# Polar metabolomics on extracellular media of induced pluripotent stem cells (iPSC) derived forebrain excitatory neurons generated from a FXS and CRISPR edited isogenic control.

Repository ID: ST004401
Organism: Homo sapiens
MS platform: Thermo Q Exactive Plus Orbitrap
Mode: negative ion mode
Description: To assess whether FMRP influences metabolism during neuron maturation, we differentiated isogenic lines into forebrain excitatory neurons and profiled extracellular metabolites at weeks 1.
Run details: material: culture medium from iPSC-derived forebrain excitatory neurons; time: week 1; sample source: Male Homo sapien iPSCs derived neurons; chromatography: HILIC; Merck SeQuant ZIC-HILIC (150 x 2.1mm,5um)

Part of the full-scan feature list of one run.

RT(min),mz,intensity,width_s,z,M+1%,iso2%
11.42,117.020,1.1e5,6,-,-,-
11.42,136.948,4.8e4,77,-,-,-
11.42,201.089,3.9e4,16,-,-,-
11.42,72.008,3.5e4,31,-,-,-
11.42,132.983,3.5e4,10,-,-,-
11.44,94.040,5.8e4,16,-,-,-
11.44,141.030,4.4e4,25,-,-,-
11.44,123.038,3.9e4,19,-,-,-
11.44,126.030,3.4e4,25,-,-,-
11.44,189.089,3.3e4,7,-,-,-
11.44,149.082,3.3e4,39,-,-,-
11.44,197.057,3.3e4,22,-,-,-
11.44,155.045,3.3e4,16,-,-,-
11.46,77.968,3.5e4,34,-,-,-
11.46,141.066,3.5e4,32,-,-,-
11.46,206.068,3.2e4,20,-,-,-
11.49,176.941,6.6e4,76,-,-,-
11.49,165.074,3.9e4,42,-,-,-
11.51,165.018,4.2e4,100,-,-,-
11.54,84.019,5.8e4,35,-,-,-
11.54,187.098,3.7e4,10,-,-,-
11.54,181.051,3.5e4,9,-,-,-
11.61,134.071,8.4e4,6,-,-,-
11.63,263.125,6.0e4,35,-,-,-
11.68,152.926,4.8e4,70,-,-,-
11.71,118.950,3.5e4,17,-,-,-
11.71,160.070,3.3e4,6,-,-,-
11.73,117.020,1.0e5,17,-,-,-
11.73,110.071,3.2e4,19,-,-,-
11.75,136.039,3.2e4,23,-,-,-
11.78,220.084,4.5e4,8,-,-,-
11.78,181.051,3.4e4,6,-,-,-
11.78,186.067,3.2e4,13,-,-,-
11.88,74.992,1.8e5,28,-,-,-
11.90,117.020,1.5e5,6,-,-,-
11.90,176.057,7.6e4,29,-,-,-
11.90,104.024,7.3e4,17,-,-,-
11.90,188.093,6.5e4,16,-,-,-
11.90,149.054,6.3e4,29,-,-,-
11.90,158.054,5.9e4,54,-,-,-
11.90,187.073,5.5e4,9,-,-,-
11.90,144.019,5.4e4,15,-,-,-
11.90,119.035,4.6e4,9,-,-,-
11.90,93.045,4.3e4,51,-,-,-
11.90,141.030,4.2e4,17,-,-,-
11.90,192.077,4.1e4,26,-,-,-
11.90,188.046,3.9e4,12,-,-,-
11.90,158.126,3.7e4,39,-,-,-
11.90,136.014,3.6e4,6,-,-,-
11.90,153.066,3.6e4,10,-,-,-
11.90,195.067,3.6e4,7,-,-,-
11.90,141.066,3.5e4,23,-,-,-
11.90,189.089,3.5e4,12,-,-,-
11.90,126.019,3.5e4,48,-,-,-
11.90,178.073,3.2e4,26,-,-,-
11.92,169.051,1.1e5,20,-,-,-
11.92,191.093,8.9e4,16,-,-,-
11.92,177.041,7.8e4,25,-,-,-
11.92,197.083,6.4e4,7,-,-,-
11.92,146.046,5.5e4,29,-,-,-
11.92,220.084,5.4e4,7,-,-,-
11.92,201.089,5.3e4,22,-,-,-
11.92,108.032,5.2e4,19,-,-,-
11.92,147.055,5.2e4,33,-,-,-
11.92,231.100,4.9e4,5,-,-,-
11.92,122.071,4.8e4,15,-,-,-
11.92,227.068,4.7e4,14,-,-,-
11.92,149.082,4.5e4,7,-,-,-
11.92,164.065,4.4e4,47,-,-,-
11.92,212.057,4.3e4,23,-,-,-
11.92,197.057,4.2e4,22,-,-,-
11.92,170.072,4.0e4,7,-,-,-
11.92,135.038,4.0e4,13,-,-,-
11.92,199.098,4.0e4,6,-,-,-
11.92,188.082,3.9e4,15,-,-,-
11.92,123.038,3.9e4,16,-,-,-
11.92,163.050,3.8e4,13,-,-,-
11.92,131.060,3.7e4,10,-,-,-
11.92,134.054,3.6e4,15,-,-,-
11.92,249.089,3.6e4,13,-,-,-
11.92,235.074,3.6e4,4,1,12,-
11.92,181.051,3.5e4,15,-,-,-
11.92,280.096,3.4e4,6,-,-,-
11.92,240.100,3.3e4,6,-,-,-
11.92,281.116,3.3e4,15,-,-,-
11.95,78.958,2.0e5,28,-,-,-
11.95,165.074,4.4e4,51,-,-,-
11.95,206.046,3.6e4,19,-,-,-
12.00,118.950,3.3e4,32,-,-,-
12.02,74.992,1.6e5,9,-,-,-
12.02,156.942,1.2e5,80,-,-,-
12.02,135.970,4.2e4,89,-,-,-
12.02,217.084,3.3e4,12,-,-,-
12.04,234.872,2.1e5,55,-,-,-
12.04,117.020,1.5e5,9,-,-,-
12.04,185.046,8.2e4,6,-,-,-
12.04,107.036,7.4e4,9,-,-,-
12.04,218.104,6.3e4,19,-,-,-
12.04,119.035,4.9e4,6,-,-,-
12.04,207.088,4.5e4,22,-,-,-
12.04,285.111,3.5e4,4,-,-,-
12.04,160.070,3.4e4,16,-,-,-
12.04,132.983,3.3e4,28,-,-,-
12.04,172.976,3.2e4,44,-,-,-
12.04,182.056,3.2e4,15,-,-,-
12.05,242.873,1.3e5,53,-,-,-
12.07,237.871,2.2e5,56,-,-,-
12.07,192.919,5.5e4,71,-,-,-
12.07,246.930,4.9e4,73,-,-,-
12.07,160.892,4.2e4,74,-,-,-
12.09,236.870,1.6e5,29,-,-,-
12.09,159.893,4.4e4,33,-,-,-
12.12,238.870,2.4e5,54,-,-,-
12.12,239.871,1.7e5,28,-,-,-
12.12,224.916,4.1e4,71,-,-,-
12.12,136.039,3.3e4,10,-,-,-
12.14,117.020,1.2e5,6,-,-,-
12.14,148.961,6.9e4,77,-,-,-
12.14,188.954,4.9e4,71,-,-,-
12.17,74.992,1.7e5,12,-,-,-
12.17,162.959,1.3e5,110,-,-,-
12.19,196.935,5.4e4,74,-,-,-
12.19,156.894,3.7e4,25,-,-,-
12.21,228.932,6.6e4,78,-,-,-
12.21,140.965,5.7e4,78,-,-,-
12.24,215.093,6.1e4,48,-,-,-
12.24,178.073,4.1e4,13,-,-,-
12.24,186.067,4.0e4,15,-,-,-
12.26,214.073,1.9e5,48,-,-,-
12.26,138.066,1.9e5,10,-,-,-
12.26,117.020,1.8e5,6,-,-,-
12.26,152.046,1.7e5,16,-,-,-
12.26,94.003,1.6e5,10,-,-,-
12.26,135.030,1.5e5,19,-,-,-
12.26,160.062,1.5e5,15,-,-,-
12.26,178.061,1.3e5,13,-,-,-
12.26,200.057,1.2e5,33,-,-,-
12.26,146.054,1.2e5,10,-,-,-
12.26,155.035,1.1e5,36,-,-,-
12.26,137.046,1.0e5,15,-,-,-
12.26,140.046,9.9e4,17,-,-,-
12.26,151.062,8.9e4,15,-,-,-
12.26,177.041,8.6e4,15,-,-,-
12.26,94.040,8.5e4,16,-,-,-
12.26,229.084,8.4e4,6,-,-,-
12.26,76.003,8.2e4,10,-,-,-
12.26,84.019,7.8e4,7,-,-,-
12.26,79.029,6.8e4,15,-,-,-
12.26,180.077,6.4e4,16,-,-,-
12.26,212.057,6.3e4,42,-,-,-
12.26,119.043,5.9e4,13,-,-,-
12.26,115.014,5.8e4,15,-,-,-
12.26,147.055,5.8e4,17,-,-,-
12.26,122.966,5.6e4,83,-,-,-
12.26,201.089,5.5e4,17,-,-,-
12.26,97.003,5.3e4,16,-,-,-
12.26,149.082,5.3e4,6,-,-,-
12.26,192.077,5.2e4,6,-,-,-
12.26,207.088,5.2e4,13,-,-,-
12.26,246.100,5.2e4,5,-,-,-
12.26,132.031,5.1e4,9,-,-,-
12.26,160.070,5.0e4,12,-,-,-
12.26,117.045,4.9e4,12,-,-,-
12.26,164.065,4.8e4,17,-,-,-
12.26,186.041,4.8e4,7,-,-,-
12.26,126.019,4.7e4,22,-,-,-
12.26,100.003,4.4e4,15,-,-,-
12.26,181.051,4.4e4,10,-,-,-
12.26,139.014,4.2e4,9,-,-,-
12.26,168.041,4.2e4,7,-,-,-
12.26,106.036,4.1e4,9,-,-,-
12.26,174.041,4.0e4,9,-,-,-
12.26,187.081,3.9e4,12,-,-,-
12.26,188.082,3.9e4,12,-,-,-
12.26,76.990,3.7e4,80,-,-,-
12.26,170.072,3.6e4,6,-,-,-
12.26,189.089,3.6e4,15,-,-,-
12.26,141.066,3.5e4,15,-,-,-
12.26,124.014,3.4e4,6,-,-,-
12.26,224.058,3.3e4,4,-,-,-
12.26,153.066,3.2e4,13,-,-,-
12.29,180.957,1.2e5,74,-,-,-
12.29,103.039,3.8e4,55,-,-,-
12.29,213.186,3.2e4,7,-,-,-
12.31,74.992,1.7e5,17,-,-,-
12.31,158.943,5.2e4,77,-,-,-
12.31,262.908,5.0e4,45,-,-,-
12.34,117.019,1.5e5,6,-,-,-
12.34,112.050,4.0e4,49,-,-,-
12.36,222.915,5.9e4,70,-,-,-
12.38,151.075,3.7e4,62,-,-,-
12.41,220.101,3.8e4,54,-,-,-
12.46,117.020,1.9e5,6,-,-,-
12.46,94.003,1.8e5,10,-,-,-
12.46,147.030,1.6e5,22,-,-,-
12.46,225.089,1.3e5,10,-,-,-
12.46,176.082,9.9e4,51,-,-,-
12.46,226.073,8.4e4,19,-,-,-
12.46,218.068,7.5e4,41,-,-,-
12.46,115.029,7.4e4,32,-,-,-
